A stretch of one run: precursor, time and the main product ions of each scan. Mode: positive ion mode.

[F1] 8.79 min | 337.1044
mz: [337.1067,266.9778,80.9505,234.0103,135.0031,319.2850,120.9859,184.1694,278.1389,162.9099,252.8741,166.9846,208.9017]
intensity: [100,43,42,41,35,35,34,30,30,26,25,19,17]

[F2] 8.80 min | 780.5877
mz: [231.1908,780.5928,646.3784,159.2065,115.1115,778.8985,779.0760,155.1146,174.1550,269.7197,394.3142,173.1534,267.8294,413.2713,331.2050,192.1587,647.4756,775.5511,231.0699,284.2625,328.2702,643.0923,327.2265,347.2663,777.5565,285.8063,157.1190,762.5773,117.0973,359.2708,545.3614,773.0950,233.1742,283.8738,429.2688,665.9572]
intensity: [100,89,79,67,63,62,60,58,58,58,57,55,53,52,51,49,49,49,48,48,48,47,47,47,47,46,45,45,44,44,44,43,42,42,42,42]

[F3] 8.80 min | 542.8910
mz: [173.1517,116.9810,376.9321,214.1578,115.1105,184.8933,132.1085,226.9455,231.1938,177.1136,405.9730,528.3976,336.9250,140.0642,117.0917,183.1080,347.2737,116.1118,225.1075,240.9025,243.0238,200.9849,253.0385,166.1636,293.1524,429.2688,475.7829,95.0463,197.2234,268.8194,372.1616,225.1791,482.3617,481.3929,440.3528,540.4193]
intensity: [100,96,83,81,78,75,72,70,68,66,66,66,65,64,62,62,62,61,61,60,60,57,55,54,52,51,51,50,49,49,46,44,41,40,38,38]

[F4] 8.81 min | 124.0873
mz: [124.0869,124.0356,123.9625,124.0621,123.0898]
intensity: [100,31,19,19,16]

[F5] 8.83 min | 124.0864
mz: [124.0870,83.0604]
intensity: [100,18]

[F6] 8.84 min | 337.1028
mz: [337.1039,184.1670,151.1005,291.2532,200.9486,295.9470,321.3134]
intensity: [100,39,36,34,33,13,9]

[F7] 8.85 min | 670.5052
mz: [670.5053,649.7496,283.2615,564.9020,87.0810,328.0150,352.8009,361.2371,186.8882,215.1513,228.1964,466.9833,102.0650,601.4372,115.0733,134.0856,378.2227,255.2350,500.7403,627.6402,645.7830,133.0863,600.3869,312.7575,553.3762,602.6785,625.2762,317.8449,619.4596,653.5150,649.5115,449.7515,337.1031,404.9128,409.7473,429.3271]
intensity: [100,75,67,43,42,41,41,41,38,37,37,35,35,35,33,33,32,31,30,30,30,29,29,28,28,28,28,28,28,27,26,25,25,25,25,23]

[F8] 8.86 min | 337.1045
mz: [337.1024,112.1199,203.0875,90.0668,214.8716,321.1674,184.8827,169.9910]
intensity: [100,62,51,49,34,34,30,5]

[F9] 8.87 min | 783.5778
mz: [780.5900,781.0928,783.5707,781.5985,175.1303,117.0895,714.0705,774.5563,621.4603,115.1085,173.1517,299.2392,530.6950,297.3029,494.8593,226.9579,298.7402,782.0321,296.8609,346.8670,356.7814,542.4138,272.6993,327.2487,780.2042,233.1661,493.4187,312.2947,747.5864,272.9554,406.8153,174.1527,509.4524,371.2386,614.2953,718.6462]
intensity: [100,97,50,46,41,40,36,36,35,32,31,29,29,28,28,27,27,27,27,27,27,27,26,26,26,26,26,25,25,24,24,24,24,23,23,23]

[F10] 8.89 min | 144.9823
mz: [144.9811,121.9663,103.9555,105.9513]
intensity: [100,73,36,36]

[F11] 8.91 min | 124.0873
mz: [124.0877,123.9658,123.0126,123.0876,124.0511]
intensity: [100,24,15,14,12]

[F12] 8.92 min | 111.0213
mz: [98.9660,111.0175]
intensity: [100,95]

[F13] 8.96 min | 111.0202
mz: [100.5106,92.9535,108.5183]
intensity: [100,72,49]

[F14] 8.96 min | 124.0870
mz: [124.0879,104.1056]
intensity: [100,9]

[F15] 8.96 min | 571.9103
mz: [115.1121,173.1508,117.0916,185.1334,116.1143,175.1406,215.1690,269.7137,301.7238,243.1886,309.2215,175.1590,251.1863,539.4274,353.2345,565.3845,85.1038,243.0739,244.8499,454.8590,81.0319,232.1979,263.0787,264.1406,480.8184,189.1508,252.1828,272.2043,214.1496,372.2467,97.0982,552.4938,233.1783,276.8249,261.1958,174.1642]
intensity: [100,97,82,68,51,45,40,39,39,37,37,36,36,36,35,33,32,32,32,32,31,31,31,31,31,30,30,30,29,29,29,29,28,28,28,27]

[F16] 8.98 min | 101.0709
mz: [101.0721,100.5066]
intensity: [100,17]

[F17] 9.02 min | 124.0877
mz: [124.0885,80.4881]
intensity: [100,8]

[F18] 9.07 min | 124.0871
mz: [124.0871,124.0423,123.0925,124.2461,124.4057,124.2661,124.1841]
intensity: [100,58,18,5,5,5,4]

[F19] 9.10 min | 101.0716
mz: [101.0703]
intensity: [100]

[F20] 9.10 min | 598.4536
mz: [173.1530,115.1115,598.4586,101.0935,175.1312,117.0948,569.4288,596.4611,185.1398,251.1833,272.1884,277.1526,291.2250,294.9348,587.4144,209.2271,320.2315,357.2776,214.1526,226.9508,521.4127,564.3691,348.2847,596.8908,231.1954,359.0232,422.3437,440.8006,490.9496,176.1313,116.1079,225.1798,230.9406,405.3192,158.9638,167.0776]
intensity: [100,97,55,53,42,38,37,37,35,34,34,33,32,32,32,31,31,31,31,31,30,30,29,29,28,28,28,28,28,28,27,27,27,27,27,27]

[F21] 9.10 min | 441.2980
mz: [441.2917,184.8883,405.3616,262.8983,439.3785,309.9528,309.1903,226.9514,358.8123,356.1212,367.2739,239.1508,173.1522,371.1700,395.1289,284.8133,216.9193,275.9163,306.8910,300.0586]
intensity: [100,34,31,30,30,30,28,27,27,25,24,24,22,18,18,17,16,16,8,6]

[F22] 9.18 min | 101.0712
mz: [101.0703,85.0341]
intensity: [100,49]

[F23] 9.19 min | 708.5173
mz: [227.2013,708.5212,229.2055,683.1249,271.2273,664.4920,301.2715,176.1337,97.0982,117.0895,283.2494,186.9671,660.6339,466.8159,144.0782,228.2078,404.9970,671.5670,364.7672,607.3875,132.0745,83.0840,519.7385,179.1036,314.7375,612.9067,640.6431,238.9047,493.4143,523.7343,254.8605,255.2280,539.8612,206.9786,706.5208,178.1116]
intensity: [100,51,31,25,23,20,20,18,17,17,16,16,16,16,15,15,15,15,14,14,14,14,14,14,14,14,13,13,13,13,12,12,12,12,12,12]

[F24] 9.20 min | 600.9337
mz: [173.1515,243.1752,115.1114,117.0887,133.0885,214.1615,434.8561,175.1342,272.2202,115.0755,81.0346,226.9520,423.3428,301.2205,177.1800,236.8648,174.1613,348.7986,290.2297,349.2607,445.3192,521.4121,273.1952,434.7442,483.3542,227.9563,118.0911,291.2147,301.7134,212.0167,233.1715,362.9319,260.9516,399.1931,465.1639,205.1751]
intensity: [100,73,57,54,52,52,48,47,46,45,44,44,44,43,43,43,42,42,41,41,41,41,40,40,40,39,38,38,38,37,37,37,36,36,36,36]

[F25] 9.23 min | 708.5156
mz: [227.1993,702.8219,384.2938,699.9736,101.0954,375.1635,372.9054,643.6888,342.7713,476.7383,233.1783,248.9418,424.2760,608.4219,706.1947,607.3779,431.2655,660.4655,199.1689,345.2252,264.9974,382.2584,412.8803,446.7258,505.3285,543.3636,567.4804,576.5041,537.8633,662.7000,177.1086,184.8881,284.2765,555.8860,705.4629,344.8006]
intensity: [100,53,51,51,50,48,44,43,42,42,41,41,40,40,40,39,38,38,35,35,34,34,34,34,34,34,34,34,34,32,31,31,31,31,31,29]

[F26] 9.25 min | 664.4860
mz: [664.4895,227.2007,661.4907,158.9645,133.0886,284.8122,621.4357,186.1282,434.8106,662.0143,656.9603,224.8992,213.2254,310.8420,228.2014,346.7856,200.9487,239.1475,655.9773,101.0974,226.9490,229.2157,509.7083,271.1783,452.7289,481.9567,270.2461,419.2300,656.9960,178.1127,227.2426,354.8279,415.7896,662.4952,354.8878,395.2195]
intensity: [100,75,36,26,23,23,23,22,22,22,22,20,20,20,18,18,17,17,17,16,16,16,16,16,16,16,15,15,15,15,15,15,15,15,15,15]

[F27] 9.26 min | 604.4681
mz: [269.7193,452.8473,598.4503,175.1511,270.2232,249.2021,582.4282,473.2939,173.1513,173.1704,231.1990,250.1941,175.1316,233.1705,370.7753,284.2697,315.1326,604.4694,213.0136,255.2457,284.8170,480.3924,101.0974,116.1164,482.8736,193.1413,252.8746,117.0909,233.9317,243.1712,298.7363,463.4163,99.0847,536.7665,177.1245,189.9252]
intensity: [100,67,50,49,43,41,40,39,39,38,38,38,37,37,37,36,36,36,35,35,35,35,34,34,34,34,34,33,33,33,33,33,32,32,32,32]

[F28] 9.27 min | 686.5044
mz: [227.1993,686.5012,298.7237,499.3582,216.9170,674.9457,657.9033,481.2762,531.7077,247.9234,208.9108,232.2049,133.0816,285.8237,606.3837,560.6440,683.5565,325.8801,401.7273,392.7849,355.8096,443.4922,560.6816,346.7856,487.3132,552.8343,413.3772,463.2922,478.7457,667.5242,682.5381,429.2944,199.1717,213.2197,684.4759,531.3594]
intensity: [100,73,35,34,32,32,28,26,26,25,25,24,23,22,22,22,21,20,20,20,20,20,19,19,19,19,18,18,18,17,17,17,16,16,16,15]

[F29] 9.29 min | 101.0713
mz: [101.0708,100.8897]
intensity: [100,23]

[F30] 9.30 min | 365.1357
mz: [365.1355,184.8882,107.0716,240.9031,215.1224,213.2226,158.9612,284.2867,151.0958,348.3238,294.9496,363.2086,347.3010,159.9779,254.8670,320.8613,322.0767,296.1081,306.8909,252.8733,321.8413,161.0205,218.9294,226.9536,294.9086,184.9179,82.9482,193.9213,296.8508,298.8578,324.0168,203.8391]
intensity: [100,62,58,55,48,48,47,46,45,44,42,42,40,38,38,38,38,37,37,36,36,35,35,33,33,32,28,27,23,22,21,18]

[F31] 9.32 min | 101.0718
mz: [101.0736,98.0054]
intensity: [100,20]

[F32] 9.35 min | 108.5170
mz: [108.5160,99.5164]
intensity: [100,72]

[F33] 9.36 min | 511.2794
mz: [142.9378,238.9011,154.0049,508.9983,80.9469,90.9764,466.8494,345.1505,180.9971,227.9078,270.2292,142.9610,188.8907,346.9996,471.1166,133.0997,173.0418,280.9040,288.8287,120.9837,160.9465,306.9005,228.8932,477.4319,200.9708,304.8909,472.7307,142.8517,162.9403,180.8634,381.3407,469.3698,296.8945,315.9688,175.9487,148.9746]
intensity: [100,32,31,29,28,26,26,26,25,25,25,24,24,24,23,23,22,22,22,21,21,21,20,20,20,20,20,20,20,19,19,19,19,19,18,17]

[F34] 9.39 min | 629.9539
mz: [173.1528,233.1748,115.1126,117.0912,193.1441,175.1337,174.1489,231.1952,301.2267,185.1341,627.4762,235.1861,101.0954,191.1632,270.2166,626.4746,214.1571,296.8620,298.7408,289.2382,482.4062,330.2440,281.1945,296.2653,250.1601,255.2320,319.2394,253.2098,319.7440,228.9689,288.8463,425.3166,367.2697,609.4175,541.4051,232.1806]
intensity: [100,66,56,50,37,36,33,28,27,27,24,23,21,20,20,20,19,19,19,19,19,19,18,18,18,18,18,18,18,17,17,17,17,17,17,16]

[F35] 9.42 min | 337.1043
mz: [337.1068,225.8992,133.0863,200.8655,190.9019,252.2366,295.9678,132.9893,200.9770,291.9494,232.1444]
intensity: [100,44,43,40,40,40,36,32,31,24,17]

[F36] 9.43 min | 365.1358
mz: [365.1337,184.8892,158.9655,151.0943,296.0942,347.2670,319.2501,349.1552,298.8614,207.0101,226.9610,296.8620,170.9565,252.8714,321.1033,249.0139,320.8896,203.0592]
intensity: [100,75,43,33,29,28,28,27,26,25,24,24,22,22,19,12,10,7]

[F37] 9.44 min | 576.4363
mz: [227.1978,133.0862,228.2038,573.4961,216.9689,573.4025,229.2216,513.9087,404.9091,511.2938,439.7990,135.1189,519.3035,149.0938,164.9232,408.7543,142.9328,175.9518,242.9034,299.2805,414.2385,123.0524,291.1448,297.1933,485.7171,226.9490,254.8637,495.4034,497.4497,414.7646,483.8307,173.1285,506.3970,562.5235,270.2395,268.8231]
intensity: [100,79,55,53,47,40,38,38,36,36,34,34,34,33,33,33,30,29,29,29,29,29,29,29,29,28,28,28,28,27,27,27,25,25,25,24]

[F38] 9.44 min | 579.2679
mz: [164.9223,579.2691,123.1164,442.8740,340.8511,576.4349,226.9446,153.0889,228.2025,183.1757,576.5230,342.8653,224.8813,309.1935,568.4467,203.0791,474.7047,240.9832,238.9078,330.8547,210.9268,255.2320,258.9133,306.8977,472.2824,299.3080,142.9874,245.1890,309.1305,227.2030,344.8706,286.8059,576.3273,182.9309,184.8881,344.7747]
intensity: [100,52,46,46,42,41,38,37,37,36,36,35,34,34,34,34,34,33,32,32,32,32,32,32,32,31,30,30,30,30,30,29,29,28,28,28]

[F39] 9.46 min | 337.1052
mz: [337.1058,319.2762,319.1968,80.9489,184.8916,268.8655,188.9075,151.0982,278.8162,170.9669,123.1186,190.9025,247.1134,132.9830]
intensity: [100,38,25,24,22,21,20,19,16,15,14,13,11,8]

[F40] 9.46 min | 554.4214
mz: [227.1975,296.8643,226.9160,432.6743,177.1086,89.0566,208.1385,343.7677,537.3943,268.8655,510.8444,133.0839,267.0952,399.2329,158.9649,516.4806,526.6910,539.4503,314.2763,529.2809,552.4837,218.9175,551.6409,284.8134,534.5074,142.9371,386.1899,312.2596,342.7696,470.7888,82.9391,248.8602,552.6379,263.2624,283.2651,392.3949]
intensity: [100,58,56,54,52,50,50,50,48,47,47,46,46,46,43,42,42,42,41,41,41,41,41,38,37,37,37,36,36,36,35,35,35,34,34,34]

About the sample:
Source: Homo sapiens
Acquired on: maXis
Study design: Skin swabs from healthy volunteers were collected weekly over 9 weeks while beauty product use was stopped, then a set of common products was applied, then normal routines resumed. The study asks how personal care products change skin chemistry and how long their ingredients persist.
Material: skin swab, Armpit
Clinical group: healthy
Treatment: personal products resumed
Method: C18 positive ESI, maXis Q-TOF
Time: week 9
Title: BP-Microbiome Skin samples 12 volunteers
